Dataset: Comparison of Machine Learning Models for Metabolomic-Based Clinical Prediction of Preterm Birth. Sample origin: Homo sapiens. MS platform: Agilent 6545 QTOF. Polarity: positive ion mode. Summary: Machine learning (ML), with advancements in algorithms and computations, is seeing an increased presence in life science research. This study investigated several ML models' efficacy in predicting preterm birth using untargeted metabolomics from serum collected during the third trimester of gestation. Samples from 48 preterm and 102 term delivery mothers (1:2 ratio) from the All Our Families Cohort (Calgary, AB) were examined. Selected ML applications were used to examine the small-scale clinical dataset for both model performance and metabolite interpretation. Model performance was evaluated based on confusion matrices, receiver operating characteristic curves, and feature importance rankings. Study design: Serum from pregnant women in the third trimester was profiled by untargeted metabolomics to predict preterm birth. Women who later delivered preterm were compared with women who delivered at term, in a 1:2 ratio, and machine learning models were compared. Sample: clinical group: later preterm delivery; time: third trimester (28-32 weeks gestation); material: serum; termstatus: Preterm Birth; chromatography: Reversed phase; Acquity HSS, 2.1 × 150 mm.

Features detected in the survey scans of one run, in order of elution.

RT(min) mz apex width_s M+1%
0.77 146.081 4.3e2 2 -
0.78 133.133 5.6e2 4 -
0.79 156.077 1.0e3 4 -
0.79 243.940 8.9e2 2 -
0.79 288.921 8.9e2 2 -
0.79 220.934 8.5e2 2 -
0.79 331.146 8.2e2 3 -
0.79 204.956 5.7e2 2 -
0.79 310.186 4.7e2 2 -
0.79 272.944 7.5e2 2 -
0.79 156.042 4.4e2 2 -
0.79 447.901 4.3e2 2 -
0.79 472.900 4.0e2 2 -
0.79 959.961 3.8e2 22 -
0.80 169.095 8.6e2 4 -
0.80 608.873 5.1e2 4 -
0.80 189.160 1.7e3 4 -
0.80 259.064 4.7e2 2 -
0.80 540.887 4.3e2 3 -
0.80 355.056 4.1e2 3 -
0.81 353.128 7.3e2 3 -
0.81 287.069 5.6e2 2 -
0.81 235.056 3.7e2 2 -
0.82 212.040 6.8e2 3 -
0.82 177.061 6.0e2 4 -
0.82 489.102 4.3e2 2 -
0.82 327.051 1.3e3 3 -
0.82 676.858 5.7e2 3 -
0.82 880.819 4.5e2 2 -
0.82 200.040 4.3e2 3 -
0.83 804.842 1.1e3 2 -
0.83 940.816 6.8e2 2 -
0.83 744.845 6.2e2 3 -
0.83 106.951 5.3e2 4 -
0.83 718.835 5.3e2 3 -
0.83 786.823 4.2e2 2 -
0.83 642.861 4.0e2 2 -
0.83 854.808 3.9e2 2 -
0.83 812.830 3.8e2 2 -
0.83 846.823 3.3e2 2 -
0.83 446.886 1.4e3 3 -
0.83 668.867 1.4e3 3 -
0.83 736.855 1.3e3 2 -
0.83 310.912 8.4e2 3 -
0.83 872.828 8.3e2 2 -
0.83 600.880 8.2e2 3 -
0.83 514.873 8.1e2 2 -
0.83 650.848 6.8e2 2 -
0.83 778.835 4.5e2 2 -
0.83 710.849 4.3e2 2 -
0.84 378.899 1.3e3 3 -
0.84 448.178 1.0e3 1 -
0.84 552.040 1.4e3 2 -
0.84 553.167 1.2e3 3 -
0.84 364.052 1.0e3 3 -
0.84 454.202 1.0e3 2 -
0.84 620.027 8.0e2 3 -
0.84 582.860 5.8e2 2 -
0.84 302.073 5.4e2 2 -
0.84 244.924 3.8e2 2 -
0.85 760.820 1.8e3 1 -
0.85 828.806 1.1e3 1 -
0.85 490.868 7.4e2 2 -
0.85 626.843 6.7e2 1 -
0.85 694.829 5.2e2 1 -
0.85 558.855 6.4e2 2 -
0.86 232.896 1.4e3 2 -
0.86 422.881 1.3e3 2 -
0.86 546.829 9.6e2 2 -
0.86 354.893 9.1e2 2 -
0.86 682.804 8.3e2 1 -
0.86 614.816 7.8e2 2 -
0.86 616.813 7.2e2 1 -
0.86 750.790 6.8e2 1 -
0.87 191.040 1.5e3 8 -
0.87 410.855 1.4e3 2 -
0.87 284.909 1.2e3 2 -
0.87 478.842 1.1e3 2 -
0.87 480.838 6.2e2 1 -
0.87 234.894 4.6e2 2 -
0.87 286.906 3.6e2 1 -
0.87 342.867 1.2e3 2 -
0.87 412.851 9.4e2 2 -
0.87 274.880 7.2e2 2 -
0.87 468.813 5.4e2 1 -
0.87 344.865 5.1e2 2 -
0.87 474.023 4.9e2 2 -
0.88 402.823 6.8e2 1 -
0.88 400.825 6.5e2 1 -
0.88 134.018 5.7e2 2 -
0.88 470.810 5.6e2 1 -
0.88 317.157 1.4e3 1 -
0.88 208.890 1.2e3 2 -
0.88 406.037 1.1e3 2 -
0.88 225.034 7.2e2 1 -
0.88 106.112 6.4e2 6 -
0.89 96.922 7.9e2 6 -
0.89 164.029 6.5e2 7 -
0.90 333.178 4.8e2 1 -
0.90 219.026 1.2e3 7 -
0.90 60.080 4.3e2 5 -
0.90 492.647 3.6e2 2 -
0.90 252.107 3.4e2 2 -
0.91 314.778 1.1e3 4 -
0.91 193.154 1.0e3 3 -
0.91 432.691 7.4e2 3 -
0.91 488.653 4.8e2 2 -
0.91 370.740 4.7e2 3 -
0.91 496.838 4.4e2 3 -
0.91 376.730 3.2e2 2 -
0.92 254.823 1.9e3 4 -
0.92 196.865 1.6e3 4 -
0.92 258.817 1.1e3 4 -
0.92 156.042 1.0e3 5 -
0.92 129.102 9.7e2 5 -
0.92 372.736 9.5e2 3 -
0.92 152.022 7.8e2 4 -
0.92 378.924 7.4e2 5 -
0.92 430.695 7.1e2 3 -
0.92 494.841 6.8e2 4 -
0.92 312.781 6.4e2 3 -
0.92 177.134 5.7e2 4 -
0.92 106.086 4.7e2 4 -
0.92 434.690 4.2e2 3 -
0.92 492.844 3.6e2 3 -
0.92 173.114 3.2e2 3 -
0.92 198.862 1.3e3 4 -
0.92 374.733 7.6e2 4 -
0.92 316.775 6.5e2 4 -
0.92 138.906 6.1e2 4 -
0.92 249.107 5.6e2 4 -
0.92 140.904 4.0e2 4 -
0.93 154.059 1.3e3 3 -
0.93 230.953 3.7e2 3 -
0.93 169.058 1.4e3 8 -
0.93 82.945 9.3e2 7 -
0.93 376.927 8.7e2 5 -
0.93 453.966 8.2e2 5 -
0.93 455.963 7.5e2 6 -
0.93 60.055 6.5e2 4 -
0.94 160.035 9.1e2 5 -
0.94 231.043 5.6e2 3 -
0.94 328.127 5.1e2 3 -
0.94 200.858 4.4e2 4 -
0.94 182.058 1.9e3 2 -
0.94 396.008 1.4e3 6 -
0.94 261.012 1.4e3 7 -
0.94 398.005 9.2e2 6 -
0.94 316.110 8.6e2 4 -
0.94 320.966 8.0e2 5 -
0.94 247.201 5.0e2 2 -
0.94 172.995 4.9e2 3 -
0.94 305.206 4.1e2 2 -
0.94 371.168 4.0e2 4 -
0.94 198.974 3.8e2 4 -
0.95 152.069 1.8e3 8 -
0.95 318.968 1.3e3 5 -
0.95 257.160 8.3e2 4 -
0.95 263.008 5.6e2 6 -
0.95 279.142 4.6e2 2 -
0.95 275.171 4.4e2 2 -
0.95 423.185 3.8e2 2 -
0.95 219.170 1.5e3 3 -
0.95 237.051 1.0e3 4 -
0.95 168.064 4.4e2 4 -
0.96 100.112 9.4e2 4 -
0.96 331.110 6.1e2 8 -
0.96 180.074 4.7e2 4 -
0.96 236.055 3.3e2 2 -
0.96 332.167 1.3e3 3 -
0.96 274.089 1.0e3 8 -
0.96 176.128 9.9e2 6 -
0.96 148.132 3.7e2 2 -
0.97 218.174 9.5e2 4 -
0.97 365.299 6.5e2 4 -
0.97 154.084 4.2e2 8 -
0.97 239.100 4.1e2 6 -
0.98 446.175 1.2e3 4 -
0.98 156.138 1.1e3 4 -
0.98 306.151 9.9e2 4 -
0.98 143.118 9.4e2 3 -
0.98 215.141 7.8e2 5 -
0.98 234.169 6.1e2 4 -
0.98 231.144 4.9e2 7 -
0.98 304.099 4.5e2 8 -
0.98 216.975 4.2e2 6 -
0.98 180.100 3.4e2 2 -
0.98 102.092 1.9e3 5 -
0.98 203.142 1.4e3 4 -
0.98 157.097 8.1e2 4 -
0.98 270.957 6.8e2 4 -
0.98 142.047 6.6e2 7 -
0.98 116.107 6.3e2 4 -
0.98 395.302 6.1e2 2 -
0.98 204.159 6.1e2 4 -
0.98 328.222 5.3e2 4 -
0.98 247.032 4.6e2 4 -
0.98 184.073 4.1e2 6 -
0.99 188.128 1.6e3 7 -
0.99 205.067 1.4e3 10 -
0.99 146.092 1.0e3 3 -
0.99 190.143 1.0e3 5 -
0.99 240.084 8.1e2 6 -
0.99 219.084 6.9e2 8 -
0.99 162.050 5.9e2 3 -
0.99 198.113 5.6e2 6 -
0.99 178.086 5.1e2 5 -
0.99 176.102 4.8e2 6 -
0.99 337.145 4.8e2 5 -
0.99 301.248 4.3e2 2 -
0.99 217.155 4.2e2 3 -
0.99 211.108 4.2e2 3 -
0.99 248.976 4.1e2 2 -
0.99 281.142 4.0e2 8 -
0.99 303.131 4.0e2 4 -
0.99 345.273 3.3e2 1 -
0.99 260.113 1.0e3 13 -
0.99 282.118 9.5e2 7 -
0.99 208.094 9.2e2 5 -
0.99 309.128 6.4e2 8 -
0.99 123.092 6.3e2 9 -
0.99 247.078 6.3e2 9 -
0.99 224.089 6.0e2 6 -
0.99 291.068 6.0e2 6 -
0.99 123.117 4.5e2 5 -
0.99 98.097 4.4e2 5 -
0.99 138.091 4.4e2 3 -
0.99 139.051 3.8e2 6 -
0.99 212.090 3.4e2 4 -
1.00 120.066 1.5e3 8 -
1.00 172.133 1.2e3 4 -
1.00 129.066 8.6e2 7 -
1.00 216.159 6.6e2 6 -
1.00 241.154 6.3e2 6 -
1.00 215.175 6.1e2 5 -
1.00 187.109 6.1e2 9 -
1.00 230.063 3.9e2 6 -
1.00 234.096 3.4e2 5 -
1.00 252.107 6.1e2 8 -
1.00 90.055 5.7e2 8 -
1.01 170.080 1.3e3 10 -
1.01 146.081 1.2e3 8 -
1.01 262.128 1.2e3 8 -
1.01 160.097 1.4e3 9 -
1.01 172.040 5.1e2 7 -
1.01 226.118 4.9e2 10 -
1.01 238.118 3.9e2 3 -
1.01 73.084 3.4e2 7 -
1.02 148.097 2.0e3 8 -
1.02 194.556 9.9e2 6 -
1.02 291.104 9.9e2 7 -
1.02 276.216 6.6e2 5 -
1.02 104.071 4.1e2 8 -
1.03 229.119 8.8e2 9 -
1.03 190.107 8.5e2 9 -
1.03 172.096 7.0e2 8 -
1.03 131.089 6.7e2 8 -
1.03 194.117 5.0e2 6 -
1.03 209.089 5.1e2 10 -
1.03 204.123 4.5e2 8 -
1.04 184.058 5.7e2 11 -
1.04 162.076 5.2e2 7 -
1.04 126.066 4.5e2 7 -
1.04 174.078 4.1e2 7 -
1.04 278.121 3.6e2 7 -
1.04 202.081 3.4e2 3 -
1.05 217.118 1.3e3 8 -
1.05 128.070 9.6e2 8 -
1.05 119.016 5.9e2 10 -
1.05 168.064 4.7e2 3 -
1.05 173.041 4.4e2 7 -
1.05 248.080 3.6e2 7 -
1.05 159.028 3.4e2 8 -
1.05 284.169 1.1e3 7 -
1.05 159.063 6.9e2 11 -
1.05 126.055 6.7e2 11 -
1.05 188.092 6.2e2 7 -
1.05 93.055 5.7e2 16 -
1.05 127.072 4.6e2 10 -
1.06 191.052 1.8e3 12 -
1.06 133.032 1.3e3 7 -
1.06 134.027 1.1e3 8 -
1.06 192.086 1.1e3 9 -
1.06 70.065 8.9e2 7 -
1.06 102.055 5.5e2 11 -
1.06 176.092 5.4e2 6 -
1.06 120.091 3.7e2 8 -
1.06 104.053 3.3e2 4 -
1.06 158.044 2.0e3 13 -
1.06 202.107 1.3e3 10 -
1.06 216.098 1.0e3 10 -
1.07 220.118 1.6e3 7 -
1.07 140.032 1.5e3 9 -
1.07 151.061 3.9e2 5 -
1.07 232.117 3.7e2 7 -
1.08 213.123 8.8e2 11 -
1.08 219.103 4.3e2 6 -
1.09 174.112 9.2e2 9 -
1.10 90.091 7.4e2 11 -
1.10 347.041 3.6e2 8 -
1.11 223.048 1.4e3 9 -
1.11 224.936 4.9e2 8 -
1.11 98.984 7.7e2 8 -
1.12 182.951 1.3e3 9 -
1.12 143.031 8.9e2 4 -
1.12 100.076 6.2e2 8 -
1.12 166.978 5.3e2 8 -
1.13 175.047 3.6e2 5 -
1.13 172.956 6.6e2 10 -
1.13 184.948 4.9e2 11 -
1.13 213.110 4.1e2 6 -
1.14 131.929 1.9e3 8 -
1.14 202.060 9.4e2 7 -
1.14 133.926 6.1e2 10 -
1.14 152.032 1.6e3 3 -
1.14 113.030 1.2e3 7 -
1.14 102.127 3.6e2 7 -
1.15 94.504 2.0e3 7 -
1.15 238.013 1.9e3 7 20
1.15 176.550 1.4e3 4 -
1.15 104.039 1.2e3 6 -
1.15 107.966 4.0e2 4 -
1.16 120.014 9.2e2 8 -
1.16 88.018 5.3e2 10 -
1.16 352.090 4.3e2 8 -
1.16 72.937 1.7e3 6 -
1.16 286.043 1.4e3 6 -
1.16 85.498 8.2e2 7 -
1.16 90.507 4.9e2 4 -
1.16 119.049 3.3e2 4 -
1.17 66.004 2.1e3 6 -
1.17 188.000 1.5e3 7 -
1.17 215.069 1.3e3 3 -
1.17 81.010 1.3e3 6 -
1.17 157.083 1.0e3 5 -
1.17 147.031 6.4e2 7 -
1.17 943.988 4.4e2 18 -
1.17 114.025 1.7e3 6 -
1.17 193.997 1.7e3 6 -
1.18 136.048 8.0e2 2 -
1.19 112.991 1.2e3 7 -
1.19 166.085 9.4e2 7 -
1.19 178.010 5.3e2 5 -
1.19 161.029 5.0e2 7 -
1.19 146.973 4.1e2 6 -
1.19 163.018 3.5e2 2 -
1.19 158.962 8.3e2 4 -
1.19 191.972 6.8e2 5 -
1.19 198.989 3.9e2 2 -
1.19 244.994 3.7e2 2 -
1.20 89.507 2.1e3 5 -
1.20 132.004 8.9e2 4 -
1.20 111.008 4.0e2 2 -
1.20 56.999 3.9e2 3 -
1.20 169.990 3.6e2 6 -
1.20 160.133 2.0e3 4 -
1.20 162.050 8.8e2 2 -
1.20 251.043 7.2e2 3 -
1.20 340.126 6.6e2 1 -
1.20 289.019 3.7e2 3 -
1.21 248.081 5.8e2 2 -
1.21 208.068 5.0e2 2 -
1.21 208.094 3.5e2 5 -
1.21 313.079 1.1e3 11 -
1.21 391.076 9.1e2 3 -
1.21 196.042 9.0e2 5 -
1.21 284.168 8.1e2 2 -
1.21 219.083 8.0e2 8 -
1.21 146.092 7.9e2 3 -
1.22 217.067 1.5e3 7 -
1.22 203.139 6.0e2 3 -
1.22 226.045 4.9e2 5 -
1.22 172.097 4.2e2 4 -
1.22 299.028 1.8e3 4 -
1.22 184.096 1.6e3 4 -
1.22 186.112 1.5e3 3 -
1.22 311.195 1.1e3 4 -
1.22 84.044 1.0e3 4 -
1.22 184.057 8.8e2 4 -
1.22 172.040 6.8e2 5 -
1.22 315.000 6.5e2 3 -
1.22 266.158 6.0e2 2 -
1.22 242.099 5.5e2 7 -
1.22 264.113 5.5e2 7 -
1.22 200.127 5.3e2 4 -
1.22 267.058 5.2e2 3 -
1.22 114.055 4.9e2 1 -
1.22 219.098 4.8e2 4 -
1.22 152.107 4.5e2 4 -
1.22 467.057 4.3e2 2 -
1.22 439.328 4.2e2 2 -
1.22 230.064 4.2e2 2 -
1.22 310.147 4.1e2 2 -
1.22 126.054 4.1e2 5 -
1.22 282.119 3.7e2 3 -
1.22 290.195 3.7e2 2 -
1.22 290.087 3.6e2 4 -
1.22 227.103 3.3e2 3 -
1.23 218.174 2.1e3 3 -
1.23 198.112 2.1e3 4 -
